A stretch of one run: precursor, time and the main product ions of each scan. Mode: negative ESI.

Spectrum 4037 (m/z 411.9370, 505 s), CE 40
> 56.963,37%
> 59.014,100%
> 114.177,47%
> 235.973,100%

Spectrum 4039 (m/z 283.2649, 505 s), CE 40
> 283.191,1%
> 283.265,100%
> 283.303,1%
> 283.343,1%
> 283.355,1%

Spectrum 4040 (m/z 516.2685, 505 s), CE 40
> 51.117,80%
> 56.702,70%
> 96.486,77%
> 96.580,84%
> 127.701,85%
> 130.087,100%
> 303.587,90%

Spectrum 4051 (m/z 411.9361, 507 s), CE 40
> 55.823,24%
> 59.014,100%
> 61.127,29%
> 71.694,29%
> 80.330,29%
> 123.382,31%
> 164.704,42%
> 172.371,33%
> 235.975,49%
> 387.940,28%

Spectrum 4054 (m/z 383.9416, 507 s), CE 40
> 59.014,100%
> 59.931,16%
> 120.877,16%
> 122.952,18%
> 207.981,22%
> 235.974,30%

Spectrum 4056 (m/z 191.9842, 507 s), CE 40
> 59.014,100%
> 107.927,6%

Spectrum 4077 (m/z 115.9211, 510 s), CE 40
> 99.926,40%
> 115.921,100%

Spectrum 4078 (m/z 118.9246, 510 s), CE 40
> 80.965,1%
> 99.926,2%
> 101.924,8%
> 118.925,100%

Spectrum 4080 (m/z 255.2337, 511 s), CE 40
> 255.171,1%
> 255.234,100%
> 255.297,1%
> 255.312,1%

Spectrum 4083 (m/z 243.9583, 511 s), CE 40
> 114.881,12%
> 141.929,25%
> 142.925,100%
> 143.925,19%
> 164.984,11%
> 243.960,24%

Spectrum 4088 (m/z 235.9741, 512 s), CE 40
> 59.014,100%
> 191.984,8%
> 235.974,5%

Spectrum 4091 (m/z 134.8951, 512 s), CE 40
> 93.035,1%
> 99.926,6%
> 134.895,100%

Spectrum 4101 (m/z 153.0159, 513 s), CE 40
> 75.718,10%
> 78.411,10%
> 80.971,9%
> 90.217,10%
> 92.435,8%
> 133.010,100%
> 153.016,23%

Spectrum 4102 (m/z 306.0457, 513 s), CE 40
> 50.038,70%
> 73.071,87%
> 174.024,100%
> 191.075,92%
> 250.835,92%
> 276.198,77%
> 302.307,89%

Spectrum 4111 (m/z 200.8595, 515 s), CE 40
> 59.014,16%
> 99.926,100%
> 200.860,70%

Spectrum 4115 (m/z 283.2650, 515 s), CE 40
> 70.815,1%
> 283.265,100%

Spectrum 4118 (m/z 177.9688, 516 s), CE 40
> 59.014,100%
> 90.924,4%
> 151.953,4%

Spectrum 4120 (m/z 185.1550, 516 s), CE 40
> 99.926,27%
> 185.156,100%

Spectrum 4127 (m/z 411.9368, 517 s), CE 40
> 59.014,98%
> 149.123,51%
> 153.006,50%
> 235.974,100%

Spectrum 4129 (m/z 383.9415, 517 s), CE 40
> 51.946,18%
> 59.014,100%
> 186.869,18%
> 207.980,30%
> 235.975,45%
> 382.260,19%

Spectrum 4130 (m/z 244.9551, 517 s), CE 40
> 141.928,8%
> 142.925,100%
> 172.938,9%
> 244.957,41%

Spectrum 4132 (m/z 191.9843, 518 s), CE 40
> 59.014,100%
> 107.926,9%

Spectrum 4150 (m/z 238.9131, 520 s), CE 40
> 59.014,100%
> 116.929,19%
> 152.932,6%
> 194.906,11%
> 211.947,5%
> 238.913,4%

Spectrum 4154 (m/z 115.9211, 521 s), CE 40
> 99.926,41%
> 115.921,100%

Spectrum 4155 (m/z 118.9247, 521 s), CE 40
> 62.949,1%
> 64.014,1%
> 99.926,2%
> 101.139,1%
> 101.925,8%
> 101.931,2%
> 118.925,100%

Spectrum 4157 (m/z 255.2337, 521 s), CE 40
> 255.169,1%
> 255.234,100%
> 255.315,1%

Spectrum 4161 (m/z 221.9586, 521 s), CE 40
> 59.014,100%
> 177.969,75%
> 200.969,20%

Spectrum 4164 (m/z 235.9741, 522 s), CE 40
> 59.014,100%
> 191.984,8%
> 235.974,5%

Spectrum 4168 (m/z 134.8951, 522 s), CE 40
> 99.926,6%
> 134.895,100%

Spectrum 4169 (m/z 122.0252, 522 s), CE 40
> 66.035,49%
> 94.030,100%
> 122.025,89%

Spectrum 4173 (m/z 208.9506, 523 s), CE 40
> 59.014,80%
> 101.139,36%
> 107.927,73%
> 113.059,30%
> 169.905,34%
> 178.912,100%
> 189.203,34%
> 208.951,71%

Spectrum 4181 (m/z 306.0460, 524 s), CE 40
> 163.192,78%
> 175.021,100%
> 199.911,81%
> 223.821,77%

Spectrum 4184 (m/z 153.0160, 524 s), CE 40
> 69.090,8%
> 96.947,9%
> 133.010,100%
> 153.017,28%

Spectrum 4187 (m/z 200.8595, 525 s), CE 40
> 59.014,16%
> 99.926,100%
> 100.926,4%
> 200.860,73%

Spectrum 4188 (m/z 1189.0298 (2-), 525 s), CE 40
> 163.192,19%
> 223.764,20%
> 414.061,21%
> 1019.956,27%
> 1146.843,30%
> 1180.015,45%
> 1189.031,100%

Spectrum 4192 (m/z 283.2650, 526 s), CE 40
> 283.191,1%
> 283.265,100%
> 283.341,1%
> 283.356,1%

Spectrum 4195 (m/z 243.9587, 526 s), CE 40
> 56.034,8%
> 141.930,22%
> 142.925,100%
> 143.926,12%
> 167.930,9%
> 199.852,12%
> 243.958,45%

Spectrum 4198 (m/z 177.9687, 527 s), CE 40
> 59.014,100%

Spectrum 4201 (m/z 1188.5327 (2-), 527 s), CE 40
> 255.109,30%
> 262.469,31%
> 272.900,46%
> 308.356,30%
> 484.025,33%
> 1179.547,45%
> 1180.005,44%
> 1180.520,58%
> 1188.525,100%

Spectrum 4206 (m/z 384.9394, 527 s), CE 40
> 59.014,100%
> 123.929,20%
> 190.027,18%
> 193.964,22%
> 302.303,24%

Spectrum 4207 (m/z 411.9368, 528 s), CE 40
> 59.014,100%
> 235.975,51%
> 302.278,69%
> 302.313,34%

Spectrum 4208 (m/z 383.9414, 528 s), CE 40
> 59.014,100%
> 161.936,20%
> 189.201,19%
> 215.749,23%
> 216.093,19%
> 235.974,37%

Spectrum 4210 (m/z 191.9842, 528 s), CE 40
> 59.014,100%
> 107.926,5%

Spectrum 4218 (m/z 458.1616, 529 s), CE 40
> 91.029,79%
> 101.099,80%
> 172.986,79%
> 176.080,78%
> 200.792,77%
> 310.263,100%

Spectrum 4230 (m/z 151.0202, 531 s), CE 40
> 60.038,11%
> 70.068,12%
> 118.900,23%
> 131.004,20%
> 131.014,100%
> 132.013,54%
> 136.017,56%

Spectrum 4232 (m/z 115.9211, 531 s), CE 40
> 99.926,41%
> 115.921,100%

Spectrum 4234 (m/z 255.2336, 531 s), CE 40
> 255.170,1%
> 255.234,100%
> 255.298,1%
> 255.312,1%

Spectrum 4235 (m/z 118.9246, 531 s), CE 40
> 87.891,1%
> 91.964,1%
> 92.018,1%
> 99.926,2%
> 101.924,7%
> 101.931,1%
> 118.925,100%

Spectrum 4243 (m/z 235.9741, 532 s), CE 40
> 59.014,100%
> 191.985,8%
> 235.974,5%

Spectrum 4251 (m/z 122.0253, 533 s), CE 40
> 66.035,37%
> 89.005,8%
> 94.030,100%
> 122.025,90%

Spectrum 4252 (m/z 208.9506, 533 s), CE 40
> 59.014,54%
> 107.927,24%
> 178.912,100%
> 208.951,68%

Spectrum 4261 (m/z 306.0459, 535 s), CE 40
> 78.989,73%
> 152.826,85%
> 175.022,90%
> 288.036,100%

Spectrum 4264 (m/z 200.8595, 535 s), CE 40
> 59.014,11%
> 99.926,100%
> 200.860,64%

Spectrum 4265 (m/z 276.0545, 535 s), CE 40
> 129.143,51%
> 130.017,100%
> 131.015,76%
> 264.195,54%

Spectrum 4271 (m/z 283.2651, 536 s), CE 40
> 70.815,1%
> 283.265,100%

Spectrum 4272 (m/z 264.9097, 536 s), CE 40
> 80.967,20%
> 133.009,68%
> 142.926,100%
> 157.017,19%
> 158.868,26%
> 168.217,28%
> 220.904,36%
> 264.911,88%

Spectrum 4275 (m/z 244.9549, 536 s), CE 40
> 142.925,100%
> 142.952,5%
> 143.926,7%
> 244.956,48%

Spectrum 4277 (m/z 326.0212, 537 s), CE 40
> 93.883,14%
> 149.062,100%
> 166.982,13%
> 172.949,15%
> 227.985,14%
> 316.039,18%

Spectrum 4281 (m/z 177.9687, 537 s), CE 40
> 59.014,100%
> 90.924,4%

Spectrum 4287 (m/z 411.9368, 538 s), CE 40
> 56.616,37%
> 59.014,100%
> 60.038,44%
> 63.495,33%
> 77.754,40%
> 114.169,42%
> 122.397,40%
> 181.029,37%
> 198.502,44%

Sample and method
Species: Mus musculus
Mass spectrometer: Thermo Q Exactive HF hybrid Orbitrap
Preparation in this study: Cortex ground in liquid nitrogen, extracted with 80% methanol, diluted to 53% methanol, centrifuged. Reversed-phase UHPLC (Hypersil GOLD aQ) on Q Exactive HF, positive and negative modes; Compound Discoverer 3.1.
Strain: C57 (wild-type control for Shank3b)
Genotype: wild type
Material: anterior cingulate cortex
Sample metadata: treatment: WT; chromatography: Reversed phase; Thermo Hypersil GOLD aQ (100 x 2.1mm,1.9um)
Data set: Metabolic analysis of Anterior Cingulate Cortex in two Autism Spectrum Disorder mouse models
